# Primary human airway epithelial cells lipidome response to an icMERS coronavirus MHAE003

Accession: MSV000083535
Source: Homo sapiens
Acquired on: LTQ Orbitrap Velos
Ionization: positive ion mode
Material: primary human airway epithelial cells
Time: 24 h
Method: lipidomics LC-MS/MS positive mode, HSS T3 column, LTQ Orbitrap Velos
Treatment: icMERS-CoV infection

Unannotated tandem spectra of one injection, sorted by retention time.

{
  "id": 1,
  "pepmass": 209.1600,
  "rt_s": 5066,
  "mzs": [149.0975,150.1132,152.1870,153.1761,167.1998,191.1140,192.1309],
  "intensities": [77,6,20,3,41,100,11]
}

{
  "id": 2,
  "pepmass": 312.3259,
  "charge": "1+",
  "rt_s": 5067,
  "mzs": [144.1689,180.0533,214.2039,227.0774,237.1613,240.2661,247.2079,251.1848,252.2760,253.2632,255.7371,270.3040,271.1505,296.3335],
  "intensities": [8,8,11,100,10,12,12,8,82,48,11,33,7,10]
}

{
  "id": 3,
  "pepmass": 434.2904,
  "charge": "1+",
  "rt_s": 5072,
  "mzs": [141.0367,276.1834,289.3399,320.9734,322.0524,323.1001,325.0639,335.3274,349.1777,374.3684,376.2428,399.4285,416.3517,417.4465],
  "intensities": [30,19,19,47,34,87,34,21,44,20,63,18,100,91]
}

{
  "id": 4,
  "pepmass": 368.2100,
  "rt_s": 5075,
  "mzs": [132.1408,283.2901,285.3294,298.0959,308.3523,309.3578,310.3519,311.3352],
  "intensities": [100,4,2,2,6,4,5,3]
}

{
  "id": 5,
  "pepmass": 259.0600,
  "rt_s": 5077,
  "mzs": [129.0871,159.2038,162.2062,200.1004,201.0970,202.1736,213.1555,217.2326,223.2767,229.1667,231.2169,240.2819,241.2324,242.2329],
  "intensities": [12,4,100,60,17,33,10,34,12,57,18,21,71,25]
}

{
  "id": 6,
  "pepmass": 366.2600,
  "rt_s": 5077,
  "mzs": [154.1201,209.8478,281.2609],
  "intensities": [100,22,20]
}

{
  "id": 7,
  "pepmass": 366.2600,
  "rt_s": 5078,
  "mzs": [154.1647,234.2295,235.2893,251.0533,254.2709,266.3335,279.2766,306.1991,307.2510,308.2404,309.3390,322.3457,324.3922,349.3793],
  "intensities": [30,13,13,14,15,14,16,63,17,56,19,13,17,100]
}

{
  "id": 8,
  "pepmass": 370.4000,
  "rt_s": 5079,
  "mzs": [134.1109,162.2047,195.1463,238.2189,285.1578,286.2640,287.2665,311.3025,312.2845,313.3231,328.3124,329.1950,341.3106,353.4181],
  "intensities": [11,8,14,10,19,17,10,10,19,16,20,48,9,100]
}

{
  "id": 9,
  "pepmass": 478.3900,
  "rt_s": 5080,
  "mzs": [102.1278,107.9666,109.1010,123.1161,167.9937,263.9012,264.9120,281.9128,304.9033,322.9148,359.8426,360.8388,418.8555,419.8523],
  "intensities": [5,3,4,3,5,19,3,9,16,36,9,59,23,100]
}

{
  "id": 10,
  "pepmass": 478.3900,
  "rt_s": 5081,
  "mzs": [393.2843,394.2589,417.6766,419.2947,420.2735,421.4019,432.5233,433.4974,434.4677,443.5257,459.8055,460.5421,461.4589,470.5159],
  "intensities": [38,24,27,50,41,31,26,32,17,20,44,85,100,15]
}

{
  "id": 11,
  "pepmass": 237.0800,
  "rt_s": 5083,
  "mzs": [116.9680,134.9785,195.0359,237.0829],
  "intensities": [36,4,100,12]
}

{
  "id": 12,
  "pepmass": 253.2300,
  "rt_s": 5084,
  "mzs": [141.1786,153.1656,154.1540,155.1482,169.0725,181.2231,193.2065,195.2080,196.2327,197.2329,207.2333,210.2184,211.1277,236.2540],
  "intensities": [16,19,23,6,3,100,5,13,85,2,3,4,14,53]
}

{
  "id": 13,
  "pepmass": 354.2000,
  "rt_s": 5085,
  "mzs": [103.0931,118.1342,175.1464,269.2221,312.3391,337.3299,337.9865],
  "intensities": [100,39,89,2,2,49,2]
}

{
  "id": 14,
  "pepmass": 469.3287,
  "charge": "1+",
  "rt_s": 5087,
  "mzs": [297.1169,351.3355,356.7262,384.1710,385.3264,409.4812,410.6551,411.4299,412.4882,423.8374,433.6977,451.6511,452.5497,460.7289],
  "intensities": [9,8,10,9,53,47,11,20,10,9,8,100,44,11]
}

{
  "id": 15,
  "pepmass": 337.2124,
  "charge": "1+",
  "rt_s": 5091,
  "mzs": [178.0911,179.1911,220.2334,237.1826,253.1100,265.2630,277.2864,279.2968,281.0896,293.2505,295.3112,309.2341,319.3361,320.3411],
  "intensities": [4,7,4,5,6,4,20,11,7,9,9,4,100,12]
}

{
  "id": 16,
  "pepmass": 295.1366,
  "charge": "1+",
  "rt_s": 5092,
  "mzs": [125.8457,135.1297,151.9758,153.1882,162.0693,189.1971,207.2343,209.2494,211.2651,234.2784,239.1659,253.3162,267.1042,279.3061],
  "intensities": [23,18,21,27,36,36,48,46,27,60,83,100,47,48]
}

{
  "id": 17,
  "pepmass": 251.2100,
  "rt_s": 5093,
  "mzs": [108.1145,117.0405,124.0391,125.0161,140.0559,149.1685,152.1654,155.0774,158.9534,169.0726,175.1575,180.1893,181.1029,210.1225],
  "intensities": [10,12,86,15,24,14,24,48,10,18,36,100,17,16]
}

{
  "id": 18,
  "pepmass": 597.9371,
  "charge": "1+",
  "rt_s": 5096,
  "mzs": [451.4508,477.5335,513.3023,537.4678,538.4446,539.5030,540.4430,541.5342,554.9728,562.5528,575.7880,579.6406,580.7437,581.5992],
  "intensities": [19,17,55,49,54,35,18,16,29,19,18,100,67,65]
}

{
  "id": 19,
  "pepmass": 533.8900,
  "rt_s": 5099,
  "mzs": [347.4000,391.4627,416.0452,447.5071,449.3923,459.8298,473.7237,474.9125,475.7537,488.7726,490.0966,491.3329,515.6613,517.6260],
  "intensities": [12,13,22,10,19,12,41,59,27,8,26,16,100,44]
}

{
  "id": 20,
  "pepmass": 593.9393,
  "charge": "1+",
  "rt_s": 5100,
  "mzs": [420.1985,478.4540,505.7134,509.4109,532.8304,534.0273,535.2264,536.4962,558.3023,575.7216,576.8043,577.4458,585.4625,586.2714],
  "intensities": [11,10,12,26,11,70,21,15,10,63,100,31,34,12]
}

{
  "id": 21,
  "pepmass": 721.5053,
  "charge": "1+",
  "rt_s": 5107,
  "mzs": [184.0730,185.0762,205.0462,260.1646,339.7940,357.1454,359.1346,479.8807,574.1015,595.3380],
  "intensities": [100,6,2,2,2,3,2,2,2,5]
}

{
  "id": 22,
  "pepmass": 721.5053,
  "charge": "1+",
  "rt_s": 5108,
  "mzs": [184.0975,580.8442,595.4880,597.7602,605.0597,636.6611,637.4278,660.7356,661.7642,663.2273,664.0175,702.9384,703.9111,704.7748],
  "intensities": [78,30,43,21,17,37,28,17,37,26,20,41,100,44]
}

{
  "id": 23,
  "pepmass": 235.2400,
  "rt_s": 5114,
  "mzs": [109.1442,119.1335,132.8356,139.0933,149.1172,151.1032,152.0358,159.1213,163.8246,176.1973,192.2474,193.2146,218.2787],
  "intensities": [2,5,8,4,4,15,10,2,5,13,14,100,61]
}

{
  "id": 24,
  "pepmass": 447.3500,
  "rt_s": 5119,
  "mzs": [99.1358,141.1266,149.1519,235.2876,289.1714,289.9099,362.1217,363.1811,387.4117,388.3231,389.4408,430.3956,431.2663,431.8898],
  "intensities": [17,56,7,5,100,9,11,4,5,4,6,13,31,4]
}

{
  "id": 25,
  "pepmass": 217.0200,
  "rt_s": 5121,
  "mzs": [125.1062,143.9667,147.1767,155.1754,158.1207,159.0878,161.1385,171.2102,173.1481,174.2178,176.1590,198.2403,199.2068,200.1323],
  "intensities": [7,8,10,26,38,9,10,13,57,9,52,64,100,32]
}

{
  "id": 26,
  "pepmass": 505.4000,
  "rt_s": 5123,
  "mzs": [123.1189,283.1723,343.2001,420.1181,421.1384,445.4367,447.4793,459.7461,461.4837,463.4044,487.5657,488.5486,489.3118,497.2253],
  "intensities": [8,10,7,10,18,20,34,8,9,10,100,25,8,35]
}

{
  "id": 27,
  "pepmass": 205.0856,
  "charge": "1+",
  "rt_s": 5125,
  "mzs": [95.0223,109.1439,134.1049,136.0146,149.1817,163.1324,164.1220,165.0309,187.2081,189.1075,192.9588],
  "intensities": [6,3,4,4,100,48,18,6,51,20,9]
}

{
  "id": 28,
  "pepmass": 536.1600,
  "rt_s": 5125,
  "mzs": [149.0448,167.0554,221.0844,223.0634,281.0511,299.0617,320.9196,344.9762,359.0282,415.0365,417.8571,451.8619,476.8702,503.1067],
  "intensities": [38,14,10,9,53,100,15,13,15,51,41,10,91,9]
}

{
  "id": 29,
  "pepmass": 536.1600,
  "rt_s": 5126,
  "mzs": [281.1050,417.9935,475.9877,476.9645,477.9695,503.2475,517.6802,519.2171,519.8734],
  "intensities": [20,4,5,4,2,33,5,100,6]
}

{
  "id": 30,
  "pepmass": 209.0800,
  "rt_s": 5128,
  "mzs": [110.0775,149.0580,150.1559,152.1650,153.1497,166.9503,191.0261],
  "intensities": [6,87,4,25,6,48,100]
}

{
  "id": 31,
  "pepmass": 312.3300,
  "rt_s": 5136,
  "mzs": [118.0576,152.1463,186.1332,224.2401,227.0980,227.9691,237.2937,254.2208,255.2232,266.0052,267.3099,268.7139,282.7624,294.3579],
  "intensities": [4,4,5,4,33,6,7,25,5,4,9,8,4,100]
}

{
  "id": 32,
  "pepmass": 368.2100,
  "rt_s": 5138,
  "mzs": [132.1168,284.3306,308.3758,310.3696,349.4125,350.4295,351.4072],
  "intensities": [100,3,4,6,6,17,3]
}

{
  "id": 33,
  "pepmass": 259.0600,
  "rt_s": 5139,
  "mzs": [90.0664,137.1479,162.1267,179.2260,181.0202,185.1585,187.1512,198.1927,200.2289,203.2616,204.0318,211.1488,217.1997,240.2390],
  "intensities": [7,7,100,7,9,59,9,14,27,8,8,14,18,24]
}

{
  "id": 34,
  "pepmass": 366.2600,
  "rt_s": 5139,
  "mzs": [123.1168,128.0367,154.1203,175.0630,180.1965,215.2307,268.3014,281.1147,320.2950,338.3512,338.3781,348.2097],
  "intensities": [18,14,100,13,16,17,29,23,14,16,13,14]
}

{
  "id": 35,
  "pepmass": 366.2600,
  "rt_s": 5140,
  "mzs": [154.1621,181.1862,226.2749,281.1568,284.8192,294.3416,305.1488,306.2574,309.1931,321.2587,332.3488,338.3919,348.4041,349.3443],
  "intensities": [13,7,9,28,6,16,8,26,27,7,8,10,100,48]
}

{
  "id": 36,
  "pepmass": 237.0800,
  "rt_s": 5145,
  "mzs": [116.9680,134.9785,195.0359,237.0830],
  "intensities": [37,4,100,11]
}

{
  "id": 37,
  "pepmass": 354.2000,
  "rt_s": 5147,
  "mzs": [119.0677,175.1681,175.8950,294.3358,295.2801,296.3703,337.3929],
  "intensities": [3,100,4,5,3,3,66]
}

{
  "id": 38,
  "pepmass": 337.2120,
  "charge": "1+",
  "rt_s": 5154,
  "mzs": [179.1232,249.2779,250.0476,252.0711,253.1964,277.2000,279.2452,291.3281,293.2299,295.3051,301.3080,309.2382,319.3499,320.2778],
  "intensities": [9,11,8,5,5,23,15,16,13,15,17,7,100,30]
}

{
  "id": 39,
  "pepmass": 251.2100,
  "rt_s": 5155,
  "mzs": [108.0784,117.1559,119.1322,139.1319,154.1640,175.1596,191.1067,192.2243,195.1569,215.2370],
  "intensities": [3,2,3,13,100,6,15,5,5,6]
}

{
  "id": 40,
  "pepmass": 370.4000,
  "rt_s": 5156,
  "mzs": [133.1080,194.9718,227.2161,269.1783,282.3412,285.0812,286.1409,288.1712,311.2667,328.2780,329.1744,334.7063,352.4288,353.3419],
  "intensities": [3,9,5,3,6,12,6,7,9,18,14,5,100,34]
}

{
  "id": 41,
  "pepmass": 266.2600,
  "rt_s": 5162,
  "mzs": [108.1026,127.1307,149.8794,173.1973,182.0526,195.1840,206.2182,207.2497,208.2182,209.9581,223.2085,224.2816,238.2871,248.2928],
  "intensities": [6,16,4,4,3,14,45,12,37,20,14,13,7,100]
}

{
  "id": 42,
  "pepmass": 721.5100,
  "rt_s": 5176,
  "mzs": [184.0730,185.0756,232.1914,595.3342,609.6643],
  "intensities": [100,4,2,5,3]
}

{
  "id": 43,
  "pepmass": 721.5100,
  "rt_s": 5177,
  "mzs": [184.1823,469.4843,551.7637,595.6306,596.7616,597.7877,623.8420,636.3019,661.6357,663.6207,679.0209,692.0587,703.6492,704.8175],
  "intensities": [35,13,14,38,15,28,13,27,35,24,14,19,100,36]
}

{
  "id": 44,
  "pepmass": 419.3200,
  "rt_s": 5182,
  "mzs": [95.0855,123.1163,149.0232,335.8326,359.0532,359.8444,360.8385],
  "intensities": [3,2,38,2,2,4,100]
}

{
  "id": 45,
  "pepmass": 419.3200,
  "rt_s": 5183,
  "mzs": [149.1368,275.2605,276.2990,291.0359,293.3289,320.3545,331.3085,334.0766,335.2543,347.3897,359.3394,360.2077,361.3904,363.4208],
  "intensities": [13,100,2,2,36,2,3,2,3,2,9,3,7,2]
}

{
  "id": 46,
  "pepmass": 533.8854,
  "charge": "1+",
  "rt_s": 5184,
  "mzs": [347.3810,371.3321,448.4365,449.4846,457.7084,473.4993,474.5380,475.5671,476.4978,477.4835,491.4745,497.7064,516.6024,517.5495],
  "intensities": [16,18,17,20,19,20,17,32,23,15,22,17,100,54]
}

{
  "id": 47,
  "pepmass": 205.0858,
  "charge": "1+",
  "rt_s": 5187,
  "mzs": [100.1136,109.9137,117.9891,121.0134,145.1818,146.1917,147.0223,149.1699,163.1329,164.1349,169.0638,177.0591],
  "intensities": [4,6,2,64,5,5,17,87,100,28,7,25]
}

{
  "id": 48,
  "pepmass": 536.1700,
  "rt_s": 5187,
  "mzs": [149.0448,167.0553,221.0839,223.0633,281.0509,299.0616,320.9193,344.9763,359.0283,415.0363,417.8569,451.8618,476.8698,503.1074],
  "intensities": [39,15,9,10,52,100,12,13,16,54,31,8,71,9]
}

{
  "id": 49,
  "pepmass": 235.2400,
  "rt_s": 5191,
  "mzs": [136.0737,136.9112,138.9439,140.1485,152.1870,154.1161,157.1965,161.9708,191.1795,193.0659,194.2252,220.1868],
  "intensities": [17,6,2,4,4,6,4,4,3,100,7,2]
}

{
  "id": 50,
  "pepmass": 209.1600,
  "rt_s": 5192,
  "mzs": [149.0925,150.0513,151.1230,165.2124,166.9947,168.1038,173.2137,191.2057],
  "intensities": [55,5,14,4,34,4,2,100]
}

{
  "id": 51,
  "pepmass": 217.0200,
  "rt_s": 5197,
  "mzs": [102.0716,103.0895,124.0575,132.1007,133.1671,137.0206,142.9323,155.1134,157.2073,158.1529,175.2087,176.0901,199.1776,200.2118],
  "intensities": [10,7,8,5,31,10,26,52,100,29,27,25,95,21]
}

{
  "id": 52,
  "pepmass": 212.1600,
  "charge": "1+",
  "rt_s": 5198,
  "mzs": [71.9474,77.8788,114.1426,124.0568,126.1583,128.1442,140.9312,144.9834,154.1854,156.1918,169.1982,176.1827,177.1516,194.1874],
  "intensities": [3,6,25,4,36,8,9,2,100,6,19,8,10,85]
}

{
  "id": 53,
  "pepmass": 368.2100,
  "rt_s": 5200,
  "mzs": [132.1604,308.3111,309.3781,310.3867,323.3273,351.4135],
  "intensities": [100,7,3,5,3,9]
}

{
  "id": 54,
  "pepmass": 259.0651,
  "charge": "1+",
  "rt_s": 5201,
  "mzs": [104.0985,161.1625,162.2067,183.2323,185.1762,187.2018,198.2341,199.1718,200.1260,202.1942,217.2758,229.2393,240.2802,241.2162],
  "intensities": [15,13,100,15,82,12,22,62,51,37,12,48,25,99]
}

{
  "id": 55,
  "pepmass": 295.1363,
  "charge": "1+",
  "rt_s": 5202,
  "mzs": [122.1182,135.0955,141.1725,193.1537,250.1556,253.2096,262.3194,277.3443],
  "intensities": [2,2,12,4,3,3,4,100]
}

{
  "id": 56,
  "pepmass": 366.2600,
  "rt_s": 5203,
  "mzs": [204.0916,214.2436,217.8724,238.8078,250.2704,269.0186,283.0259,307.2373,308.3146,309.3559,324.3775,348.4151,349.3785,361.2985],
  "intensities": [6,5,11,5,9,7,5,13,28,18,13,100,74,5]
}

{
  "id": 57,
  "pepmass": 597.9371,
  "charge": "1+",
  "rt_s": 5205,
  "mzs": [297.3330,467.4013,513.4381,522.5922,523.4943,526.6029,537.5777,538.5416,539.4755,540.4310,562.6332,579.8522,580.7542,581.7364],
  "intensities": [19,21,48,19,20,18,51,53,24,32,37,52,100,73]
}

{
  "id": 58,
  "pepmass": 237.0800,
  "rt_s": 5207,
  "mzs": [116.9681,134.9786,195.0360,237.0830],
  "intensities": [35,4,100,12]
}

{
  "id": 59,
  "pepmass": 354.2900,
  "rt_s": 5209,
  "mzs": [103.1103,175.1727,175.9471,337.3861],
  "intensities": [100,78,2,46]
}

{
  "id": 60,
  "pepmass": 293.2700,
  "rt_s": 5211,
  "mzs": [98.0966,124.1121,138.1277,139.1232,140.1433,153.1386,164.1432,178.1588,181.1694,221.2012,233.2011,236.2124,250.2275,276.2441],
  "intensities": [30,66,80,16,17,63,100,45,16,58,14,97,46,24]
}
